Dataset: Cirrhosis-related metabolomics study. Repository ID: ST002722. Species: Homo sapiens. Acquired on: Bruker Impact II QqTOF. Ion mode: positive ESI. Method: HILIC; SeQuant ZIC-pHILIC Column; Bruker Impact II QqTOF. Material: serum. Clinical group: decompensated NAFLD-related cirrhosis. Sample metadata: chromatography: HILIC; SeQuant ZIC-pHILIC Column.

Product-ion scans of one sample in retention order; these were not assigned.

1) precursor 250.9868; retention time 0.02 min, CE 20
196.9653/66  223.9758/96  241.9871/100  250.9882/51

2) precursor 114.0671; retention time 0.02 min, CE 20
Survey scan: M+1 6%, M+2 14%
70.0655/94  114.0673/100

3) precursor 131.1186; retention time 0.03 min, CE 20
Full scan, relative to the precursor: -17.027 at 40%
86.0966/100

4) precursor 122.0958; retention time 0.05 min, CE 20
122.0973/100

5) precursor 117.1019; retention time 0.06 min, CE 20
70.0654/41  72.0804/100

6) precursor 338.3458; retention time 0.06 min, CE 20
90.0542/62  338.3427/100

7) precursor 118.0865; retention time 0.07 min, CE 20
72.0804/100

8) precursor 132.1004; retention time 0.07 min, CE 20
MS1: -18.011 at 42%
86.0970/100

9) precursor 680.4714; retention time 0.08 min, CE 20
607.3904/20  663.4532/100  664.4568/57  665.4534/12

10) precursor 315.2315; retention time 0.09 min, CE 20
91.0539/100  315.2310/28

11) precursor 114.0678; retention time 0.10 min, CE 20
70.0645/100  114.0661/66

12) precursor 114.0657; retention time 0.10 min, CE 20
70.0647/96  114.0667/100

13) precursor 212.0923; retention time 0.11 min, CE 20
89.0596/98  212.0943/100

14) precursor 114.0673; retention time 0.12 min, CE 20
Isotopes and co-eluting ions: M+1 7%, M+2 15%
70.0648/82  114.0666/100

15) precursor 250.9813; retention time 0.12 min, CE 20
196.9664/68  223.9764/100  241.9881/80

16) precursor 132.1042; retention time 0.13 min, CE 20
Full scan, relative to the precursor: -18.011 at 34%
86.0964/100

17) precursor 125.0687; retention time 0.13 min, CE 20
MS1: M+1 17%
125.0713/100

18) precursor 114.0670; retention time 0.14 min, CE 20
70.0650/81  114.0667/100

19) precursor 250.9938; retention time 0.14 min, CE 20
196.9655/51  223.9768/91  241.9865/100

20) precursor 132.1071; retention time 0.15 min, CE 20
86.0967/100  89.0711/28

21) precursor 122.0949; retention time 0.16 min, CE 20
122.0967/100

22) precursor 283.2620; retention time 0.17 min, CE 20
73.0285/100

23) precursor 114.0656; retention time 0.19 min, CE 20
70.0649/55  114.0663/100

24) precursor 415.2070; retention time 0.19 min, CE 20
119.0848/100

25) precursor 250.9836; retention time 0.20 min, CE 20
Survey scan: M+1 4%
196.9642/73  223.9755/100  241.9867/74  250.9862/56

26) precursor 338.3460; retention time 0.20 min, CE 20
90.0545/89  338.3415/100

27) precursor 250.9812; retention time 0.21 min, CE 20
196.9670/73  223.9768/90  241.9863/100

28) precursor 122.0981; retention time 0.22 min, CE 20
122.0962/100

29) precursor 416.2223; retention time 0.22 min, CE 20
119.0856/100

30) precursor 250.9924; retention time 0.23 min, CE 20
196.9649/49  223.9756/100  241.9863/75

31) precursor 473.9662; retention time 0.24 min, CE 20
464.9537/92  473.9603/100

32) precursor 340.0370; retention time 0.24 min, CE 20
90.0552/100  338.3425/81

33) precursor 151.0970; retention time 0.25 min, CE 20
95.0601/100

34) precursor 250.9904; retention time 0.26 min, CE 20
196.9658/74  223.9758/82  241.9875/100  250.9867/67

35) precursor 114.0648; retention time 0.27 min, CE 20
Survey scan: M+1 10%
70.0648/95  114.0664/100

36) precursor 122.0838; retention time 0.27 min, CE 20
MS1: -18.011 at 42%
122.0970/100

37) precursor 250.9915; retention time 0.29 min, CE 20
196.9658/71  223.9772/100  241.9879/84

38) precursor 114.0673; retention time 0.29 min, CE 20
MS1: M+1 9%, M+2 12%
70.0651/75  114.0658/100

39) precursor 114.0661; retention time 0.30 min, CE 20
70.0651/83  114.0670/100

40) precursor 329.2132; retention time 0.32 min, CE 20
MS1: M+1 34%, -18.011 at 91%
91.0544/100  149.0240/33

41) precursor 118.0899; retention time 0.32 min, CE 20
70.0650/33  72.0803/100

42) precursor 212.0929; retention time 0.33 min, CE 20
212.0965/100

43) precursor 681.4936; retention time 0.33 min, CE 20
607.3953/23  663.4524/100  664.4556/51  665.4595/14

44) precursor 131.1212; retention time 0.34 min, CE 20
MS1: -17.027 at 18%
86.0959/100

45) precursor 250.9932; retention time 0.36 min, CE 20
196.9665/65  223.9754/87  241.9868/100

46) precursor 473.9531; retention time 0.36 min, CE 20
464.9567/81  473.9540/100

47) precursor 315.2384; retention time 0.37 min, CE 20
91.0543/100

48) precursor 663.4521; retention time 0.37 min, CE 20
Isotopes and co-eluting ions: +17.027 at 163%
663.4526/100

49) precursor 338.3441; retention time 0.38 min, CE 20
90.0552/57  338.3423/100

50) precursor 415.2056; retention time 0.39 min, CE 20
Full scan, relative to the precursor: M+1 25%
119.0863/100  135.0809/29

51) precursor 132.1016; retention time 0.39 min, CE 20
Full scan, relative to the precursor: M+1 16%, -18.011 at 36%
86.0956/100

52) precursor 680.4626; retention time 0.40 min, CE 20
607.3923/23  608.3956/11  663.4539/100  664.4582/62  665.4603/15

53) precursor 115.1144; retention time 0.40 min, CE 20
70.0651/94  72.0807/100

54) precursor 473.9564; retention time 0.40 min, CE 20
473.9542/100

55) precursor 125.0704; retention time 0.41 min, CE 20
84.0439/100  125.0712/92

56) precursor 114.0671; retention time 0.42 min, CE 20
70.0651/100  114.0666/57

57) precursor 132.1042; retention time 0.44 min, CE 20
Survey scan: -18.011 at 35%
86.0969/100  89.0711/24

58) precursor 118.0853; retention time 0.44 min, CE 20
72.0807/100

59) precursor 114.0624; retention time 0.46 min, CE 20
70.0648/100

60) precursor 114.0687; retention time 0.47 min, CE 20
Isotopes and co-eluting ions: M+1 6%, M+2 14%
70.0653/96  114.0665/100
